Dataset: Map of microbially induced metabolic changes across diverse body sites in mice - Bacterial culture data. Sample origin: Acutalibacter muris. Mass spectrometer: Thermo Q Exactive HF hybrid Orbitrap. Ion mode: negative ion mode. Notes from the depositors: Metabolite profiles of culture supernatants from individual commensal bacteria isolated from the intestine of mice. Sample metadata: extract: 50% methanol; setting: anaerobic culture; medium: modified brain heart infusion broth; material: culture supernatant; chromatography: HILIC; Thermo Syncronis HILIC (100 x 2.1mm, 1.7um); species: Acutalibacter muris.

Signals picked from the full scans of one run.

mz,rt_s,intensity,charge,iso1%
475.030,421,1.4e5,1,16
203.082,422,1.1e6,1,12
258.914,424,1.7e5,-,-
326.902,425,1.3e5,1,7
207.088,426,2.7e5,1,8
148.043,428,1.9e6,1,5
216.030,428,1.6e6,1,6
252.145,428,5.3e5,1,10
284.017,428,4.1e5,1,6
352.004,428,1.9e5,1,9
298.151,428,1.7e5,1,13
398.090,432,2.6e5,1,6
190.928,434,7.6e5,1,3
178.880,434,2.4e5,1,2
157.871,434,1.9e5,-,-
215.066,435,8.2e5,1,8
283.053,435,2.3e5,1,7
247.808,435,1.5e5,-,-
331.106,436,1.2e5,-,-
499.202,437,1.7e5,1,20
155.873,438,7.1e5,1,1
91.003,438,4.1e5,-,-
243.061,439,3.4e5,1,8
146.938,440,4.8e5,-,-
286.176,440,2.6e5,1,13
331.106,440,1.4e5,-,-
231.134,443,2.6e5,1,9
87.008,443,2.1e5,-,-
235.108,443,3.2e5,1,12
262.001,443,1.5e5,1,7
184.058,444,4.0e5,1,6
180.066,445,1.4e6,1,9
248.053,445,1.1e6,1,10
116.071,445,8.1e5,1,4
316.040,445,2.4e5,1,10
264.027,445,1.6e5,1,9
57.975,445,1.6e5,-,-
126.904,446,3.9e5,-,-
330.202,448,2.4e5,1,16
252.145,449,4.3e5,1,11
